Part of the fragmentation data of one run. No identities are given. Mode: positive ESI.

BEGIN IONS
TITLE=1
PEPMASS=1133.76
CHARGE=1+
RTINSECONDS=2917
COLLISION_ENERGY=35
1043.68 5
1101.49 100
1102.64 54
END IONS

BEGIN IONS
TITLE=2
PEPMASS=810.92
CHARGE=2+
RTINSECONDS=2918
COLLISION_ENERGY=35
666.25 17
680.11 64
680.94 11
722.42 14
723.22 12
736.74 100
737.63 17
788.17 18
1065.55 12
1164.72 26
END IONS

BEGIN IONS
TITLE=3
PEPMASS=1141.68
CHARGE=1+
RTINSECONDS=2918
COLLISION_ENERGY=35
1010.63 4
1011.70 3
1054.72 3
1081.67 100
1082.74 64
1083.77 22
1084.74 8
1121.73 37
1122.74 22
1123.68 9
END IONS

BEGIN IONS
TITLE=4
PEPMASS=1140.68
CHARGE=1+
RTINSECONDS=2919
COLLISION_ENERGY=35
1010.53 5
1081.67 100
1082.65 54
1083.71 24
1084.73 8
1121.70 36
1122.72 25
1123.72 10
END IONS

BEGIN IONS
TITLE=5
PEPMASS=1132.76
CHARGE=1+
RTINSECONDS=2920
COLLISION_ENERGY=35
665.37 4
1043.63 3
1101.50 100
END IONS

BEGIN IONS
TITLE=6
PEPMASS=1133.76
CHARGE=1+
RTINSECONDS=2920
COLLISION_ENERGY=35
665.29 3
1043.50 3
1101.53 100
1102.63 52
END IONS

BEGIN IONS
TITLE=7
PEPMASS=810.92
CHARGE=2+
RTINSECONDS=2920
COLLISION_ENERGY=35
666.59 10
680.12 62
681.07 11
722.52 18
736.61 100
737.68 18
788.17 15
1065.57 10
1164.63 22
1165.67 13
END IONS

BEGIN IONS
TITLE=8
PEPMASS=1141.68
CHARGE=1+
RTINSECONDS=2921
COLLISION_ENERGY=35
1010.72 4
1053.68 4
1081.71 100
1082.69 65
1083.69 27
1084.75 6
1121.72 34
1122.75 27
1123.72 9
1124.72 4
END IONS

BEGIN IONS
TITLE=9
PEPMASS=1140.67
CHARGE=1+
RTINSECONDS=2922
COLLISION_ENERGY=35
1010.57 5
1011.71 3
1053.60 4
1081.65 100
1082.74 59
1083.72 22
1084.73 4
1121.74 42
1122.73 25
1123.72 11
END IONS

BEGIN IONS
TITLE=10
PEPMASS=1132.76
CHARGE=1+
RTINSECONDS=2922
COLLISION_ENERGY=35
1043.45 3
1101.49 100
END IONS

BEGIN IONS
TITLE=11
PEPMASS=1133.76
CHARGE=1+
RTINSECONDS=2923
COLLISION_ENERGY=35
1043.42 4
1101.48 100
1102.53 43
END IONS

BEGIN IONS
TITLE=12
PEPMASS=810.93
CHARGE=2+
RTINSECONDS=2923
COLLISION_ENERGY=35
665.89 19
679.89 51
680.58 49
722.44 18
736.48 100
737.09 76
788.21 22
793.29 18
1065.56 20
1164.67 25
END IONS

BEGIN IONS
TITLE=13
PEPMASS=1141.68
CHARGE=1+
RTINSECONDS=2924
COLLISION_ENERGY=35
1010.63 5
1053.70 4
1081.71 100
1082.74 60
1083.66 25
1084.66 8
1121.71 33
1122.72 23
1123.77 7
1124.78 3
END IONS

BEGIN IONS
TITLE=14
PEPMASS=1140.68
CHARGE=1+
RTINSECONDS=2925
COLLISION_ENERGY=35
1010.63 4
1053.86 3
1081.63 100
1082.70 53
1083.71 21
1084.78 6
1121.75 32
1122.72 23
1123.76 9
END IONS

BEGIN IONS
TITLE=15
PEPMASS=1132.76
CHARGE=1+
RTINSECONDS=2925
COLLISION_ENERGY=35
665.35 4
1043.58 6
1101.48 100
END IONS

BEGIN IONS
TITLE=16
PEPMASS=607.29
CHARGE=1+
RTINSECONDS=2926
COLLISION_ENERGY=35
395.47 10
547.38 100
548.40 40
549.48 5
575.40 6
576.49 3
579.35 3
END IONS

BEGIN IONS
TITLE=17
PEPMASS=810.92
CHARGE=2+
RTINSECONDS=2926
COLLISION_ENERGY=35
666.16 17
680.10 57
681.20 11
722.57 15
736.65 100
737.54 28
788.31 13
1065.59 11
1164.65 18
1165.69 14
END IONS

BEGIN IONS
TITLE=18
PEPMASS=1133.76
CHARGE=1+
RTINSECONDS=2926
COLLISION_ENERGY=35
1101.52 100
1102.51 49
END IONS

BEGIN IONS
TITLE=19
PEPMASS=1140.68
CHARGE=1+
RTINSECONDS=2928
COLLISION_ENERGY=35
1010.56 4
1053.62 4
1081.64 100
1082.71 47
1083.66 23
1084.84 4
1121.74 36
1122.73 24
1123.87 10
END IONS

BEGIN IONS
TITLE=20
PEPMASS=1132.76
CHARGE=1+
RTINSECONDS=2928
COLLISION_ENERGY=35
1043.54 3
1101.50 100
END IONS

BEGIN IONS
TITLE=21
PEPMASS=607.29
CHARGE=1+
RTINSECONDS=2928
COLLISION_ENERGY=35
395.31 7
547.37 100
548.38 38
549.44 4
575.35 6
END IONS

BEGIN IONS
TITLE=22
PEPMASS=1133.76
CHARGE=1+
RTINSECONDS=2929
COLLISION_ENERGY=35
665.39 3
1101.52 100
1102.56 47
END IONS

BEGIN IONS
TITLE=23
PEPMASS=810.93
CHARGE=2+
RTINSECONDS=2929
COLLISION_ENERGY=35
665.95 13
680.13 58
681.06 13
722.75 13
736.66 100
737.63 20
788.24 19
1164.58 23
1165.62 12
1221.82 11
END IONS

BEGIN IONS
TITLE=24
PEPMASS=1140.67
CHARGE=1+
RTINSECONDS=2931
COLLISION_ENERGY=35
1010.61 5
1053.81 3
1081.68 100
1082.77 59
1083.73 25
1084.76 7
1111.70 3
1121.71 32
1122.67 26
1123.70 7
END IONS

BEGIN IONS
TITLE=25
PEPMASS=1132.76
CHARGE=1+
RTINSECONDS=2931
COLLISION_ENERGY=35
665.39 3
1043.52 4
1101.50 100
END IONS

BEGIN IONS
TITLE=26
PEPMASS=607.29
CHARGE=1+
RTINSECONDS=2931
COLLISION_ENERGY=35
395.28 5
547.41 100
548.38 37
549.34 5
575.37 6
END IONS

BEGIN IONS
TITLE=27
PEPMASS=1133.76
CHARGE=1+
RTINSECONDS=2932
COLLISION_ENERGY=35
1101.53 100
1102.61 44
END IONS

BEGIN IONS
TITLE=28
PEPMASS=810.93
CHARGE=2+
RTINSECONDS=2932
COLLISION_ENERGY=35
666.29 24
680.11 92
681.16 27
722.69 17
736.44 100
737.07 73
788.13 21
1065.63 13
1164.71 27
1165.67 15
END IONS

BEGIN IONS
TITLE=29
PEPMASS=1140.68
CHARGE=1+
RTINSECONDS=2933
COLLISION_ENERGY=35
1010.67 5
1011.60 3
1053.76 4
1081.66 100
1082.68 57
1083.67 20
1084.77 7
1121.72 39
1122.72 21
1123.79 8
END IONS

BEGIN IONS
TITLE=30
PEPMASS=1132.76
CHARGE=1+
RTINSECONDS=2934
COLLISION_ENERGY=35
665.39 4
1043.71 6
1083.70 4
1101.49 100
END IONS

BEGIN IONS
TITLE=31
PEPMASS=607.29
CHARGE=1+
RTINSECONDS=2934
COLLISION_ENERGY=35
395.36 6
547.40 100
548.40 38
549.46 5
575.44 6
END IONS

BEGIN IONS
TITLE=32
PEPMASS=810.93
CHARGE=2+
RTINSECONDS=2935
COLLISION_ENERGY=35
666.13 24
680.12 90
681.10 15
722.70 24
736.43 100
737.12 69
788.12 24
1065.51 13
1164.56 25
1165.54 16
END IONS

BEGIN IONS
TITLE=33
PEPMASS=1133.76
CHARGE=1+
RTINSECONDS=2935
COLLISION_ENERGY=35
1043.47 5
1101.53 100
1102.61 51
END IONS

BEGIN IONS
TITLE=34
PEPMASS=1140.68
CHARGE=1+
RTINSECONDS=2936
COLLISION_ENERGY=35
1010.67 4
1011.73 4
1053.75 4
1081.66 100
1082.72 53
1083.74 24
1084.74 6
1121.72 41
1122.73 22
1123.74 11
END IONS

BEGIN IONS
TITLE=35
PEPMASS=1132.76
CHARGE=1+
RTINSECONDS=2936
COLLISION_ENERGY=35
1043.63 5
1100.86 9
1101.46 100
END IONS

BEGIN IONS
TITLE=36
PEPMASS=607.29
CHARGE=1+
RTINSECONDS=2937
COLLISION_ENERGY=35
395.27 7
547.41 100
548.38 38
549.38 5
575.38 5
END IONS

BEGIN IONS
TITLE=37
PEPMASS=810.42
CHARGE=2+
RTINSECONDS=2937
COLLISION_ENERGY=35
665.99 14
679.86 48
680.62 36
722.67 16
736.66 100
737.60 27
788.23 15
1164.66 23
1165.68 19
1221.67 11
END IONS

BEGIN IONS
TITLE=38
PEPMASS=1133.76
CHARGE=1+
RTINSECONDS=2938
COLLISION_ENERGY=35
1101.49 100
1102.57 43
END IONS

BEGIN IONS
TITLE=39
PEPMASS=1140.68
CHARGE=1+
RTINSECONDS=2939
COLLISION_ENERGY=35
1010.59 4
1053.87 4
1054.83 5
1081.71 100
1082.72 65
1083.66 27
1084.64 6
1121.73 44
1122.72 23
1123.70 8
END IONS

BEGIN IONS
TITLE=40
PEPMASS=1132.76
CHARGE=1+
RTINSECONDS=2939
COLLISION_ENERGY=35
665.43 5
1043.56 5
1101.46 100
1102.62 3
END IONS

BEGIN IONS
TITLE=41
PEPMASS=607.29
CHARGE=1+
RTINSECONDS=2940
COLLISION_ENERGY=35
395.33 6
547.39 100
548.39 36
549.50 6
575.37 6
END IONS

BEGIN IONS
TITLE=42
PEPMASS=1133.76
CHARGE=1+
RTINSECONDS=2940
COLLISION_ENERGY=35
1101.47 100
1102.53 47
END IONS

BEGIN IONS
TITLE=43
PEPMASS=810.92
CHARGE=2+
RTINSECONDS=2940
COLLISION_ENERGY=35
665.88 12
666.50 11
679.88 31
680.61 32
722.70 23
736.65 100
737.56 19
787.92 11
1164.68 20
1165.72 13
END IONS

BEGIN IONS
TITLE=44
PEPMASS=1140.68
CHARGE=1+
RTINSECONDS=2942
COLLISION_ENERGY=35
1010.67 6
1081.65 100
1082.69 60
1083.70 21
1084.73 7
1111.56 3
1121.68 41
1122.73 23
1123.75 10
END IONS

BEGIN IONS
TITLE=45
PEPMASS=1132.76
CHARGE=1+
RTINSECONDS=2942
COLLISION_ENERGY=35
664.95 3
1101.50 100
END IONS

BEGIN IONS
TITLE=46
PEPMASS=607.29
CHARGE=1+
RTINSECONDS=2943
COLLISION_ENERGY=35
395.36 7
547.35 100
548.38 37
549.41 4
575.39 6
END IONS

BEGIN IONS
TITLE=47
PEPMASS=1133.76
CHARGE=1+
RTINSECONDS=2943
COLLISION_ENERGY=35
1101.56 100
1102.57 41
END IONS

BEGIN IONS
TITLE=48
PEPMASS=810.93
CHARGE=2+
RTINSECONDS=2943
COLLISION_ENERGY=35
666.19 22
679.91 41
680.66 40
722.76 22
736.70 100
737.58 20
788.23 20
1065.57 10
1164.61 24
1165.54 15
END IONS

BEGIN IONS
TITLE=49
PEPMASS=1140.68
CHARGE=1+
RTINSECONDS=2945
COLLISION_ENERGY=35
1010.68 5
1081.66 100
1082.72 57
1083.69 21
1084.66 5
1121.70 36
1122.72 21
1123.75 9
END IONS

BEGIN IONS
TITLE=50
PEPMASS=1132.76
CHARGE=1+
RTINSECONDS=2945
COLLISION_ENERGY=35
1043.62 3
1101.46 100
1102.58 3
END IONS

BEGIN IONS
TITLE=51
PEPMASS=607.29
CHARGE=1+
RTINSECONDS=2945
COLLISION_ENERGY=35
395.34 9
547.32 100
548.34 35
549.39 6
575.39 6
579.40 3
END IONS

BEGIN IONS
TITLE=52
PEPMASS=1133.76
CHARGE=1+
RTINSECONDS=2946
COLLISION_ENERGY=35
1043.59 4
1101.56 100
1102.50 49
END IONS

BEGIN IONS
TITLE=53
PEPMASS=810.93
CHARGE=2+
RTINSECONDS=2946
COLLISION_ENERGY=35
665.87 9
666.65 13
680.10 56
681.00 10
722.42 11
736.59 100
737.65 19
788.24 16
1164.60 20
1165.67 11
END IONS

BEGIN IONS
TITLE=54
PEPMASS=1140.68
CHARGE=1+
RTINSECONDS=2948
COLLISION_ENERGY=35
1010.64 4
1053.70 3
1081.68 100
1082.72 54
1083.75 25
1084.73 5
1111.68 3
1121.74 39
1122.71 26
1123.66 9
END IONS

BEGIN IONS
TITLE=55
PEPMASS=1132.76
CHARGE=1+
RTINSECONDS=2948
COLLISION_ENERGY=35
665.33 3
1043.61 4
1101.47 100
1102.47 4
END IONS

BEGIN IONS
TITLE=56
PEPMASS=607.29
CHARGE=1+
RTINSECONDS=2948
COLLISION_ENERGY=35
395.27 7
547.40 100
548.37 36
549.49 5
575.31 6
END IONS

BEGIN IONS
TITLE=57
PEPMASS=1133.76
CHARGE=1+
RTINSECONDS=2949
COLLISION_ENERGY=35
1043.47 4
1044.44 4
1100.88 6
1101.50 100
1102.64 46
END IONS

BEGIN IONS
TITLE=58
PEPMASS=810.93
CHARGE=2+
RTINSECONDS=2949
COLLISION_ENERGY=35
666.13 26
679.90 56
680.55 59
722.58 25
736.38 97
737.08 100
788.11 28
1164.61 34
1165.60 24
1221.78 19
END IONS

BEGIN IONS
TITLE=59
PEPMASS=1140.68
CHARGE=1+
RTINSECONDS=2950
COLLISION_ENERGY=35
1010.59 4
1053.79 3
1081.71 100
1082.75 57
1083.73 20
1084.83 6
1111.70 3
1121.79 42
1122.74 21
1123.78 8
END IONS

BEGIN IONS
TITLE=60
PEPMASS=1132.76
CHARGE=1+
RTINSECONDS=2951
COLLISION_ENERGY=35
665.34 4
1043.32 6
1101.50 100
END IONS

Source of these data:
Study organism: Solanum melongena
Mass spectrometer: LTQ-FT (Thermo Fisher Scientific)
Run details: organism: Solanum melongena; tissue: peel of fruit; cultivar: Senryounigou
Dataset: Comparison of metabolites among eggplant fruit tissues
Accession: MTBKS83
